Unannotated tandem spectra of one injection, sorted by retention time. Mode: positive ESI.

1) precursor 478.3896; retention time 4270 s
165.1825/139
296.2632/111
301.2130/67
320.0470/75
335.1908/63
354.4010/510
394.4816/77
405.3039/65
420.3719/68
421.3064/77
422.4592/62
433.3602/204
442.3949/103
443.3047/103
446.2491/80
450.4234/61
460.4322/999
461.3413/380

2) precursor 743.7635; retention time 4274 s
267.2990/55
281.2711/60
309.3319/64
323.3018/75
337.2904/60
351.2939/65
365.3525/69
393.3735/55
407.3286/64
421.4236/63
477.4034/57
491.3353/76
505.6048/56
685.7838/71
687.6621/75
697.7490/62
707.8366/130
725.7815/999

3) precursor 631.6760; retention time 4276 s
151.1157/116
165.1897/74
365.4061/85
379.3585/87
393.3818/77
421.4194/108
435.4679/114
449.4437/86
463.4956/105
477.4444/104
491.4919/104
505.5349/121
519.6649/127
533.6896/84
547.5563/125
561.6809/79
613.6742/999
614.7735/117

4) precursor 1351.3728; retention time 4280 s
280.9862/235
282.0233/72
324.9232/201
326.0099/59
327.0252/119
341.0172/450
342.0255/168
355.0801/959
356.0587/401
358.8736/57
369.1453/68
415.0008/107
416.2253/61
429.0369/999
430.0774/493
503.1328/442
504.1618/238
1333.4152/57

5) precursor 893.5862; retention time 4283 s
339.9615/119
501.5342/736
519.5277/999
858.7864/42
874.9470/82
875.8903/174
876.5926/57

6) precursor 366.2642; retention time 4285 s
90.9584/62
107.9042/65
170.9556/62
197.0599/999
234.1057/57
258.2590/65
313.2994/74
321.3013/125
357.6775/67
366.2663/201

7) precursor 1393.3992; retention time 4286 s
353.2396/290
680.4993/258
700.6702/258
740.6129/287
782.8289/321
784.9637/544
810.5117/250
932.7719/432
1108.4482/277
1136.1193/266
1209.7028/390
1244.9409/260
1310.5388/309
1333.8157/705
1351.9515/241
1374.5884/637
1375.4203/435
1376.4049/999

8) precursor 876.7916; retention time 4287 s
547.5541/39
548.5411/52
549.5471/58
575.6597/264
576.6354/903
577.6057/999
578.5906/561
579.5709/561
601.6298/183
602.6436/685
603.6155/858
604.6067/284
605.5935/370
841.8257/115
859.0779/88
859.8832/931

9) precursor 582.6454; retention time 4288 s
563.7955/999
564.7736/107

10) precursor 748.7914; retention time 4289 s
492.5564/32
674.8562/35
695.8738/115
713.8408/999
730.9592/85
731.8756/241

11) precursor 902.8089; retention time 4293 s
601.6496/281
602.6608/999
603.5712/995
604.5123/429
605.5242/430
867.8232/115
885.1239/132
885.8482/857

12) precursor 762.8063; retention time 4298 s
124.9999/42
184.0736/999
185.0780/62
744.8104/30

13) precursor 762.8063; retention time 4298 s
184.0894/98
255.1782/48
269.2465/60
283.2187/61
311.3146/53
325.2980/67
339.3405/60
367.4353/49
395.4083/54
409.4061/51
423.4315/62
479.5125/49
577.5190/69
709.8770/51
727.8613/463
743.9410/64
744.9179/304
745.8258/999

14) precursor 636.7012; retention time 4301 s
296.3650/155
300.3666/999
324.4001/60
356.4357/971
575.7682/105
580.6467/36
590.7620/45
604.7630/170
618.8188/892
619.8380/165

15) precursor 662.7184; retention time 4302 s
284.3223/174
326.3608/45
340.4035/999
356.4220/84
644.8164/99
645.7582/151

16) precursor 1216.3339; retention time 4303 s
608.8160/999
609.8691/250
1201.2789/36

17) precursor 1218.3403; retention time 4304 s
296.3316/30
608.6719/434
609.6747/999
610.6779/714
611.6815/134

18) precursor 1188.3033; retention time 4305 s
580.7004/908
581.5859/134
608.7345/999
609.5967/158

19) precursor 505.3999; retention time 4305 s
123.1241/117
151.1360/114
166.0580/123
216.1276/93
250.2616/101
251.2853/92
283.0053/183
295.3033/110
330.3391/168
352.6741/151
416.2707/102
417.2595/147
429.4693/99
445.1843/103
486.3672/180
487.5394/999
488.3671/462
489.3394/187

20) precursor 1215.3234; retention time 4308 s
589.8202/33
606.7155/999
607.7233/862
608.7273/945
609.7553/779
610.5850/34

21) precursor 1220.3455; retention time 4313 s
353.3979/31
608.6722/151
609.6747/608
610.6779/999
611.6811/734
612.6848/244

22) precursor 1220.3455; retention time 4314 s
609.1879/290
610.0991/956
610.8486/999
611.6755/764
612.6555/185

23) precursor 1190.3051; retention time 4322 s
580.7778/463
581.7436/888
582.7018/393
608.8235/468
609.7901/999
610.7487/483

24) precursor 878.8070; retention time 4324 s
550.6020/60
551.5977/51
577.7209/322
578.6741/949
579.5864/999
603.6677/103
604.6666/375
605.6310/481
606.6152/74
607.6441/72
632.6871/30
633.7135/46
861.9479/255

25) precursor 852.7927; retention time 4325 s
523.5411/32
524.5869/44
525.5640/42
550.6516/57
551.6657/232
552.6350/505
553.5739/522
577.7921/254
578.6737/790
579.5838/999
580.5740/33
581.6087/35
606.6964/82
607.6690/114
835.8257/138

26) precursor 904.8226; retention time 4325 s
576.5625/36
577.5783/39
603.7061/315
604.6495/986
605.5795/999
632.6798/50
633.6792/72
887.1414/49
887.9432/262

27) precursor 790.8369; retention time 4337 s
605.5969/209
716.8630/38
737.8525/150
755.8152/999
772.9094/93
773.8550/267

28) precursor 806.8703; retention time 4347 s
535.5529/96
549.7943/40
608.7090/76
731.8612/84
753.8975/266
771.8767/760
788.1382/66
789.0447/364
789.9170/999

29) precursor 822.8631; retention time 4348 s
521.6661/65
523.5161/523
535.4424/86
537.3571/88
549.5026/999
550.5069/73
551.5443/834
563.6611/122
577.6418/389
579.5511/90
715.8904/55
739.9680/81
757.9249/107
769.9320/154
774.1033/61
787.9478/166
804.9231/449
805.9462/168

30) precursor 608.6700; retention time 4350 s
296.3731/210
352.4761/265
590.7755/999
591.7700/335

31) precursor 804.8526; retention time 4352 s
109.1018/44
123.1171/38
184.0737/999
437.1450/79
505.5318/42
786.8327/107

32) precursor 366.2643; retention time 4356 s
109.1083/46
117.9700/44
160.1884/38
173.1973/41
197.0602/999
204.0120/37
238.0533/52
321.2963/80
347.9417/45
366.2667/172

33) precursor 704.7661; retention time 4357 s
184.0721/40
255.3010/38
284.3035/364
312.3130/38
340.3442/555
362.4414/30
380.4082/200
669.7867/99
686.1819/47
686.8505/384
687.7947/999

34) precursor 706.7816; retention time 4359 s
184.0981/41
300.3676/59
671.8641/39
688.0706/42
688.9928/271
689.8261/999

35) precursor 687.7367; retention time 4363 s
165.1323/80
351.3907/90
379.3318/82
393.4047/121
421.4067/85
435.4810/108
463.5540/112
491.5763/82
519.5522/95
533.7093/93
547.6276/107
561.7250/97
575.6390/80
589.7367/95
603.6228/115
617.6895/124
631.7872/127
669.8101/999

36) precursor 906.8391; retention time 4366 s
550.5894/59
577.6132/188
578.6351/395
579.6234/337
603.6713/108
604.6802/377
605.6934/636
606.6738/925
607.6287/999
631.7048/62
632.6824/237
633.6756/302
634.7037/61
635.6931/73
660.7455/65
661.7250/101
888.9127/56
889.9666/326

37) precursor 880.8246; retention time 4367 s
551.5862/111
552.5714/123
553.5714/112
577.7784/239
578.6920/692
579.6439/999
580.6041/662
581.5391/720
605.6642/162
606.6636/642
607.6027/879
634.6533/36
635.6636/66
863.8900/163

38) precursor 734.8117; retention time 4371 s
184.0435/44
300.2849/30
356.4304/35
370.4090/63
536.6429/115
716.0134/32
717.0038/216
717.8010/999

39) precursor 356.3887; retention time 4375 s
286.3108/9
338.3786/134
356.3890/999

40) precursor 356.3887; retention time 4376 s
286.3389/30
338.4111/999

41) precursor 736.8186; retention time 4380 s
356.4239/71
371.3611/37
372.4196/34
680.7195/68
701.7896/47
718.7043/210
719.7919/999
736.8203/204

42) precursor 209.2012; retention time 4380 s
149.0180/999
167.0567/575
191.0526/809

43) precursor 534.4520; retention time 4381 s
282.3084/51
296.3224/999
324.3522/46
516.5279/96
517.3836/76

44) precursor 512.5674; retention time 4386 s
356.3894/203
357.3926/963
358.3957/999

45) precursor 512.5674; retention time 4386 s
356.4921/227
357.4609/930
358.4157/999

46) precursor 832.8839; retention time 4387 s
125.0000/32
184.0736/999

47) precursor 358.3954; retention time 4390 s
338.7744/41
339.4427/999
340.4241/283
358.3904/234

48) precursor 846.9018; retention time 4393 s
184.1071/71
325.2603/69
437.4541/59
547.6665/136
549.5670/130
562.7220/95
564.5731/65
575.6564/168
578.7158/57
590.6486/120
594.6148/61
661.7214/147
793.9993/114
811.2032/133
811.9677/655
828.1021/71
829.0846/694
829.9642/999

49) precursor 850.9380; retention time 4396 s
549.6444/34
551.5742/198
577.5837/330
579.6786/75
605.6327/41
795.8870/46
814.9857/117
815.9815/155
832.9878/999
833.9233/103

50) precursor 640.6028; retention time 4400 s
619.8855/85
621.7968/999
622.8365/402
623.6891/44

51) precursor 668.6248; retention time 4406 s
295.2388/288
311.3197/109
313.2251/72
340.1240/122
369.3221/477
370.3603/999
371.4371/599
397.4483/76
416.0839/143
522.7656/130
577.8110/83
578.8729/224
580.6298/115
612.5176/93
649.9486/78
650.6815/625
651.5923/348
652.4629/190

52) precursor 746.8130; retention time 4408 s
184.0311/85
284.3170/64
605.6367/226
648.7848/33
710.8873/61
711.9152/144
728.7720/391
729.8171/999

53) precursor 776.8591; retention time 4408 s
169.1798/34
356.4195/30
520.6761/30
758.2999/47
759.1425/274
759.9765/999

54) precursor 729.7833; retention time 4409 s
393.3976/105
435.4545/107
449.5276/107
463.5316/97
477.5459/100
519.5651/112
533.6842/94
547.6695/120
561.7386/131
575.8000/99
589.6618/124
603.7008/104
617.7403/85
631.7559/128
645.6954/134
659.7513/125
673.8179/155
711.8404/999

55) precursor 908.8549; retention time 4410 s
552.6378/43
578.6552/121
579.6423/237
580.6501/131
581.6387/110
605.6833/224
606.6757/704
607.6802/999
608.7001/341
609.6802/347
633.6906/63
634.7195/232
635.7032/374
636.7247/72
637.7203/83
663.8040/49
891.0621/49
891.9938/113

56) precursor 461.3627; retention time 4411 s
99.0977/571
141.1045/975
149.0641/118
155.1550/735
167.0717/49
289.2180/897
303.1379/999
307.2117/421
321.2366/356
403.4540/40
443.3628/116

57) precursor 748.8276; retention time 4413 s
328.3930/43
356.4163/238
364.3069/48
426.4409/38
713.3986/31
714.0669/39
730.2240/46
731.1043/273
731.8879/999

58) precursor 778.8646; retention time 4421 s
356.4081/101
371.3775/48
372.4481/58
392.2877/51
743.7004/170
760.2073/62
761.0145/244
761.8930/999

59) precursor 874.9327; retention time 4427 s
575.5472/56
577.5596/31
601.5280/36
800.9755/37
821.9189/134
839.8981/999
857.0744/102
857.9418/274

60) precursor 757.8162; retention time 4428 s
393.4418/79
477.5674/91
505.5316/123
533.5660/86
547.5865/113
561.6321/92
575.6047/120
589.7413/102
603.6408/100
617.7333/87
631.6015/147
645.6995/115
659.7692/111
673.7820/117
687.8464/107
701.7516/91
739.8577/999
757.8183/176

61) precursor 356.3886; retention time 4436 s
338.4196/999
339.4273/125

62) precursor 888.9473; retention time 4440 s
269.1967/46
283.2463/50
295.3222/75
311.3793/47
323.3819/103
325.3627/74
367.3231/61
566.6897/116
594.7938/109
604.7424/150
605.7307/53
622.7415/151
836.1213/69
853.1751/44
854.0488/639
869.9597/46
871.1111/560
872.0323/999

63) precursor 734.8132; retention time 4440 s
125.0001/32
184.0735/999
338.3793/43
354.3731/63
356.3887/217
562.5932/40
688.7668/37
734.8118/223

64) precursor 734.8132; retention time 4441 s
184.0549/105
356.4151/133
580.6693/97
646.8000/47
689.0196/42
716.9016/153
717.8796/999

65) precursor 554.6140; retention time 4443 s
282.3156/22
283.3188/35
296.3316/31
297.3346/36
356.3891/157
357.3923/489
358.3954/374
535.6000/76
554.6154/999

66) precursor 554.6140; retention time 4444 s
358.4112/999
535.6664/39

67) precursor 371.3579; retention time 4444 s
135.1170/8
136.1204/11
147.1167/14
148.1209/16
162.1365/15
176.1523/9
190.1672/8
204.1846/8
216.1832/12
244.2150/12
245.2176/12
258.2292/9
259.2311/8
260.2466/12
261.2489/14
275.2643/8
289.2810/11
371.3586/999

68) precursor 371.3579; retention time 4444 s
135.1561/336
136.1634/377
162.1337/525
190.1702/436
204.2061/507
216.1826/492
217.2328/331
230.2137/327
234.2415/512
243.2327/383
244.2402/999
258.2490/473
259.2702/650
260.2706/634
274.2794/368
275.2828/340
288.3163/396
289.3058/647

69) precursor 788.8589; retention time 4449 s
95.0855/36
97.1010/33
109.1012/34
123.1172/49
184.0737/999
284.2953/68
788.8569/690

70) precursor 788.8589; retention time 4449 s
184.0580/131
284.2625/55
603.6926/42
752.8339/43
753.8657/152
769.9097/52
770.9668/369
771.9160/999

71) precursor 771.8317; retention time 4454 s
365.3394/73
379.4108/74
435.4031/98
505.5745/79
519.6578/89
533.6214/73
575.8102/77
589.6457/89
603.8065/67
617.7318/78
631.7250/86
645.6885/90
659.8931/68
673.8762/68
687.8145/91
701.8578/93
715.9289/87
753.8973/999

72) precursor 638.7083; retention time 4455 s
619.8521/999
620.8372/506

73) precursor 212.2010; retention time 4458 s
108.1151/42
127.1431/80
141.1303/999
155.1421/417
156.1278/31
166.1700/325
176.1762/41
179.2319/201
180.1651/89
194.1290/684

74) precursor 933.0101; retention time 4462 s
577.5983/150
603.7048/44
605.6833/215
631.7505/114
633.7121/280
659.7728/152
661.7876/108
687.7755/65
857.4033/37
858.1659/36
870.2206/36
872.3426/38
880.0945/302
897.0349/43
898.1250/999
914.3854/78
915.3541/464
916.1261/819

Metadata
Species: Homo sapiens
Instrument: LTQ Orbitrap Velos
Study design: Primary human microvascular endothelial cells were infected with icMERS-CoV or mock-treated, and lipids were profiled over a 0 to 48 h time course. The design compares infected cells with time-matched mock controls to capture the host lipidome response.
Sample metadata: material: primary human microvascular endothelial cells; time: 0 h; treatment: mock infection; extract: MPLEx chloroform phase (lipids); method: lipidomics, positive mode, HSS T3 column, LTQ Orbitrap Velos
Title: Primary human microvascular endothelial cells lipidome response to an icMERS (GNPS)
